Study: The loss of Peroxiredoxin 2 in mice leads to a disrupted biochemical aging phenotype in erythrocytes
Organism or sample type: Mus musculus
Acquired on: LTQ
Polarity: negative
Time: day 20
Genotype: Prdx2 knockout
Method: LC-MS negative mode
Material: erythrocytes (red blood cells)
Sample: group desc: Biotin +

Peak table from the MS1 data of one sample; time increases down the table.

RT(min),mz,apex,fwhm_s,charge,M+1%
4.75,289.2,1.7e3,3,-,-
4.75,604.4,1.5e3,4,-,-
4.75,398.1,1.4e3,3,-,-
4.75,646.2,1.4e3,6,-,-
4.75,288.3,3.1e3,4,-,-
4.75,287.0,3.1e3,6,-,-
4.75,417.7,2.9e3,6,-,-
4.75,790.8,2.8e3,2,1,48
4.75,440.0,2.7e3,4,-,-
4.75,480.5,2.4e3,5,-,-
4.75,429.4,2.1e3,3,-,-
4.75,491.5,1.8e3,4,-,-
4.75,442.7,1.7e3,3,-,-
4.75,438.2,1.7e3,9,-,-
4.75,517.6,1.4e3,3,-,-
4.75,493.5,1.3e3,8,-,-
4.76,400.9,4.3e3,13,-,-
4.76,524.5,3.0e3,5,1,44
4.76,368.9,2.1e3,7,-,-
4.76,346.4,1.8e3,2,-,-
4.76,433.8,1.4e3,3,-,-
4.76,625.7,1.4e3,4,-,-
4.76,479.5,1.4e3,3,-,-
4.77,456.1,2.6e3,5,-,-
4.77,482.7,2.0e3,5,-,-
4.77,419.4,2.0e3,6,-,-
4.77,358.5,1.7e3,5,-,-
4.77,379.4,1.7e3,3,-,-
4.77,597.6,1.7e3,3,-,-
4.77,685.3,1.7e3,4,-,-
4.77,512.3,1.3e3,4,-,-
4.78,230.1,3.8e3,14,-,-
4.78,460.7,2.0e3,6,-,-
4.78,585.6,1.9e3,5,-,-
4.78,348.8,1.9e3,4,-,-
4.78,571.7,1.7e3,3,-,-
4.78,496.8,1.7e3,10,-,-
4.78,451.8,1.7e3,6,-,-
4.78,410.7,1.6e3,3,-,-
4.78,507.0,1.5e3,7,-,-
4.78,397.5,1.4e3,5,-,-
4.78,310.3,2.6e3,5,-,-
4.78,514.3,2.0e3,2,-,-
4.78,450.6,2.0e3,4,-,-
4.78,332.5,1.7e3,4,-,-
4.78,447.2,1.7e3,6,-,-
4.78,643.7,1.7e3,3,-,-
4.78,498.6,1.6e3,4,-,-
4.78,466.8,1.5e3,6,-,-
4.78,522.5,1.4e3,3,-,-
4.79,524.1,3.5e3,5,1,37
4.79,250.2,2.9e3,6,-,-
4.79,778.7,2.0e3,5,-,-
4.79,629.3,1.7e3,5,-,-
4.79,763.4,1.6e3,1,-,-
4.79,340.3,1.4e3,4,-,-
4.79,402.9,1.4e3,4,-,-
4.79,495.4,1.3e3,4,-,-
4.80,418.4,6.1e3,10,-,-
4.80,252.1,4.9e3,3,-,-
4.80,296.4,2.6e3,9,-,-
4.80,527.8,2.2e3,4,-,-
4.80,422.6,2.0e3,4,-,-
4.80,359.0,1.7e3,11,-,-
4.80,577.0,1.6e3,5,-,-
4.80,584.5,1.5e3,7,-,-
4.80,623.8,1.5e3,9,-,-
4.80,457.0,1.5e3,2,-,-
4.80,691.7,1.4e3,7,-,-
4.80,645.8,1.4e3,3,-,-
4.80,570.5,1.4e3,3,-,-
4.80,545.0,1.3e3,3,-,-
4.81,364.2,6.8e3,13,-,-
4.81,546.0,2.5e3,3,-,-
4.81,384.8,2.3e3,6,-,-
4.81,342.3,1.9e3,4,-,-
4.81,606.1,1.7e3,2,-,-
4.81,701.4,1.6e3,6,-,-
4.81,760.2,1.5e3,5,-,-
4.81,489.9,1.4e3,4,-,-
4.81,608.0,1.4e3,5,-,-
4.81,122.3,1.4e4,26,-,-
4.81,356.7,6.3e3,10,-,-
4.81,416.9,3.6e3,5,-,-
4.81,408.1,2.9e3,5,-,-
4.81,385.8,2.5e3,3,-,-
4.81,426.7,2.2e3,4,-,-
4.81,699.7,2.1e3,5,-,-
4.81,344.3,1.9e3,14,-,-
4.81,594.1,1.8e3,3,-,-
4.81,581.4,1.6e3,5,-,-
4.81,625.7,1.5e3,1,-,-
4.81,302.2,1.4e3,6,-,-
4.81,602.4,1.3e3,9,-,-
4.82,379.9,5.8e3,2,-,-
4.82,442.8,2.8e3,4,-,-
4.82,160.2,2.7e3,26,-,-
4.82,462.1,2.2e3,8,-,-
4.82,540.5,2.2e3,4,-,-
4.82,415.7,2.0e3,5,-,-
